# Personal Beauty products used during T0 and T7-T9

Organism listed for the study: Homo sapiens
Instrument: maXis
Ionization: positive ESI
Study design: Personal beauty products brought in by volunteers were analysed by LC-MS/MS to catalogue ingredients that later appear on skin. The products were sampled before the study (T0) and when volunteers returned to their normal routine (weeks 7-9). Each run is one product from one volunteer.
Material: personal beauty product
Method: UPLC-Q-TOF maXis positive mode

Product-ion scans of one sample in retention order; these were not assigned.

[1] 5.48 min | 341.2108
341.211 100
257.254 53
258.154 52
147.996 49
335.931 49
306.035 44
209.158 42
114.088 40
155.137 38
323.238 36
307.149 35
223.061 33
120.090 29
279.227 27

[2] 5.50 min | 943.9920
943.997 100
907.527 24
552.841 23
887.551 20
673.579 19
696.514 19
256.955 17
700.339 17
640.329 17
757.752 16
517.249 16
536.708 16
613.201 15
749.299 15

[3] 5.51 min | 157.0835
157.084 100
100.072 17
116.997 16
128.975 15
114.063 15

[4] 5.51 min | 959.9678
959.963 100
183.083 54
314.040 48
922.192 47
694.857 44
919.315 44
416.115 40
599.782 37
606.990 37
419.186 36
651.079 36
447.165 35
840.688 35
855.305 34

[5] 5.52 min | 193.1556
167.070 100
169.080 66
158.966 44
183.088 41
175.143 34
123.077 31
177.028 31
175.036 28
95.086 27
165.049 17
153.057 16
135.042 13

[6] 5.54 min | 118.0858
118.086 100

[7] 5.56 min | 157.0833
157.082 100
139.960 19

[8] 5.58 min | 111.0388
91.027 100
99.013 76
88.025 58
87.006 46
97.021 40
102.041 38
89.010 37
88.101 11

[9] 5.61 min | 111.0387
87.000 100
99.013 76
100.028 63
79.017 50
88.025 47
91.025 46
97.028 44
90.013 31

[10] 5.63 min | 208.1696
191.143 100
135.081 75
208.172 70
192.161 32
196.094 25
205.120 23
110.048 22
191.200 19
193.148 14

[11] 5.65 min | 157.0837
157.083 100
142.904 32
90.951 23
86.105 22
119.051 22
134.057 22
95.081 17
139.110 13
133.060 9

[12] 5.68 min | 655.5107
339.252 100
340.253 44
382.032 19
497.290 19
356.217 18
207.015 18
359.236 18
342.334 16
442.285 16
313.157 15
314.858 15
340.284 14
581.271 14
611.337 13

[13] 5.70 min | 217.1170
217.116 100
164.075 11
86.107 10
205.127 8
155.137 8
203.087 8
157.149 7
174.156 7
175.161 6
161.129 6
195.179 6
194.117 5
196.774 4
212.854 2

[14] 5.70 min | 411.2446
217.118 100
411.247 92
218.122 22
343.077 16
332.159 15
357.212 14
94.033 14
258.186 13
240.062 13
219.129 13
378.218 13
329.112 12
409.285 11
311.158 11

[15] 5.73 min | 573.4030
419.270 100
247.122 98
265.132 90
211.099 54
401.258 47
423.232 36
229.111 31
283.142 30
555.388 30
573.400 30
420.268 28
251.123 25
339.064 24
288.160 20

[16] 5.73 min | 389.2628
217.117 100
149.014 21
149.096 20
349.046 19
240.263 19
331.229 19
372.242 19
160.990 18
167.032 17
218.125 17
235.138 17
209.071 16
346.151 16
265.138 15

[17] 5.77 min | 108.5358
87.004 100
107.020 78
98.510 62

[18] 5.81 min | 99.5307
79.017 100
89.001 57
88.023 52
91.025 51
98.030 50
96.006 46
81.967 42

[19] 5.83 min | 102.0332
88.023 100
97.028 50
79.018 38

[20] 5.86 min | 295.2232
295.225 100
277.217 49
90.976 35
221.128 35
125.941 33
169.163 29
249.219 29
255.132 28
293.176 26
200.951 25
252.946 24
203.087 23
83.083 21
174.046 21

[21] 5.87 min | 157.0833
157.082 100
156.945 25
157.032 11
156.078 10
157.187 8

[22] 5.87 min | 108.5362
98.511 100
98.012 31
97.513 19
98.626 13
90.504 12

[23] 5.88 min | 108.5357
98.013 100
89.964 94
88.021 74
74.922 60

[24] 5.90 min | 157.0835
157.083 100
90.974 15
134.011 14
155.140 13
101.948 8

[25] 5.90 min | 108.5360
96.011 100
87.006 93
90.949 73
98.076 27

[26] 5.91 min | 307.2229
134.101 100
212.100 100
124.041 88
227.075 74
247.130 64
245.128 63
126.135 61
250.184 61
274.188 58
303.186 58
164.144 50
265.139 50
157.042 49
245.081 39

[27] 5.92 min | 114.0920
114.091 100
97.062 17

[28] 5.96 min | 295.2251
276.222 100
221.119 81
165.082 79
127.075 76
209.117 73
189.038 71
111.043 65
216.129 59
169.197 58
179.097 56
179.139 56
157.052 55
233.143 51
222.990 49

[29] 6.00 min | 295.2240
295.226 100
135.127 50
255.127 46
221.179 45
103.039 43
146.972 39
254.186 39
149.131 37
271.102 36
251.071 35
157.044 35
247.211 35
222.120 34
248.125 33

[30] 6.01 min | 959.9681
958.001 100
375.089 69
295.161 67
959.961 58
843.353 53
413.980 50
567.042 48
519.268 47
157.082 43
373.136 43
407.116 43
685.956 42
888.623 42
796.121 41

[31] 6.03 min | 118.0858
118.087 100
118.115 12
117.065 10
118.035 5

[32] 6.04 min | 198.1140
184.100 100
149.009 60
131.000 55
183.175 49
185.011 47
181.154 46
95.080 44
165.064 36
181.084 36
164.852 20
163.177 11

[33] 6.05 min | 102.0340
88.023 100
79.015 58
97.031 26
91.920 13

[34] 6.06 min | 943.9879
943.980 100
545.307 41
410.186 38
809.911 38
443.154 37
841.494 37
692.411 36
863.358 35
365.145 33
607.023 33
669.380 33
551.280 31
740.849 31
652.271 31

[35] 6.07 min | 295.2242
295.223 100
255.227 64
173.168 34
256.252 30
139.145 26
124.937 25
232.132 25
258.934 25
237.215 22
278.221 22
249.778 20
155.107 20
238.006 19
293.208 19

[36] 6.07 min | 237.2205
237.218 100
141.094 48
225.045 46
177.011 43
176.993 40
182.014 39
219.209 38
230.910 36
140.997 34
97.991 33
219.091 33
222.280 29
223.848 16

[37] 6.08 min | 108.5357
98.511 100
97.515 69
105.016 52
87.006 47
98.608 23

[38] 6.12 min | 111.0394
98.018 100
99.001 89
87.004 87
97.028 82
88.023 55
103.108 28
99.130 18

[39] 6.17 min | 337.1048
337.107 100
237.222 46
133.101 45
335.144 44
169.117 41
183.153 38
235.104 38
95.085 37
187.110 37
295.913 37
335.108 35
303.166 34
202.026 28
319.272 28

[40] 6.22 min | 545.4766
155.152 100
523.772 49
136.035 43
166.090 38
427.149 38
353.203 36
513.216 35
271.227 33
262.910 32
505.239 32
89.059 32
237.222 32
292.078 32
485.292 32

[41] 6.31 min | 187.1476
187.149 100
145.103 22
179.853 17
167.948 16
145.127 16
131.084 12
138.092 12

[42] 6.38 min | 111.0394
99.015 100
97.027 84
87.005 53
109.037 36
79.022 32
102.928 11
99.072 7

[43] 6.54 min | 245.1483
245.151 100
203.188 11
202.187 8
189.054 6
222.215 5
189.117 4
221.206 4
229.104 4
202.139 4
139.906 3
228.236 3
185.176 3
210.854 3
186.993 3

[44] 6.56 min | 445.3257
245.148 100
257.149 29
186.996 21
369.233 19
201.185 19
181.103 18
322.252 17
246.147 15
258.151 15
140.066 15
333.167 15
190.017 14
208.055 13
421.081 13

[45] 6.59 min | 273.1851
255.177 100
195.140 99
83.086 91
239.136 85
200.892 81
183.083 80
271.099 77
237.219 68
125.117 64
256.176 64
257.142 59
185.149 45
241.154 42
141.853 29

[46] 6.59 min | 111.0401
96.011 100
88.021 97
103.031 86
99.015 83
97.997 42
99.943 27
99.061 20

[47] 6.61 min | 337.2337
337.234 100
207.100 78
291.133 41
237.188 30
245.224 30
316.152 29
178.026 28
291.036 27
314.146 26
260.055 25
144.998 25
137.054 24
151.093 24
231.162 23

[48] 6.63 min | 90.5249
79.016 100
90.527 55
88.023 50

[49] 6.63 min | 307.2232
307.223 100
285.047 17
145.101 15
196.122 14
193.162 13
220.078 13
289.275 12
231.140 10
265.252 9
216.170 8
288.025 6
234.102 4

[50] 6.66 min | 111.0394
88.021 100
78.000 88
99.011 78
90.007 66
87.004 61
109.040 52
97.027 49
96.011 47
93.029 12

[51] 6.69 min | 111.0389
99.011 100
88.020 64
97.030 61
87.006 58
106.017 52
96.009 43
100.997 33
109.014 17
108.873 10

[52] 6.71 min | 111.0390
97.031 100
99.011 94
90.009 81
90.981 29
100.058 27
100.092 13
100.076 12

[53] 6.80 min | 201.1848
201.186 100
188.115 76
84.080 72
150.954 69
83.086 60
104.077 49
119.961 45
159.968 36
146.967 30

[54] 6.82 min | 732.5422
732.538 100
283.268 81
133.081 68
169.199 59
344.053 56
654.772 55
373.228 53
588.386 53
175.091 51
413.083 47
337.205 46
646.188 45
507.283 44
246.153 43

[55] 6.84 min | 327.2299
183.142 100
175.141 93
177.168 79
311.130 75
205.189 74
285.282 74
267.263 68
265.132 67
321.161 67
149.093 64
257.142 64
258.062 63
275.148 62
295.137 61

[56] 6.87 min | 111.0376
87.004 100
99.017 84
99.987 23

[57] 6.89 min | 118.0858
118.086 100
95.021 19

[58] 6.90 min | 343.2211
343.222 100
341.262 27
289.177 16
321.165 14
327.279 13
314.255 12
307.274 11
275.163 11
131.072 10
232.096 10
199.165 9
327.192 9
266.068 8
270.258 7

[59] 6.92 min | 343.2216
343.222 100
341.265 62
327.203 29
301.171 25
243.155 24
300.161 24
341.209 23
109.103 21
157.069 20
163.075 20
120.039 20
302.989 19
341.323 18
225.159 17

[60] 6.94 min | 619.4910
321.242 100
322.240 20
582.402 14
561.357 14
298.243 13
155.100 12
319.152 11
300.100 11
199.090 11
584.097 10
384.204 9
337.211 9
291.936 9
331.218 8
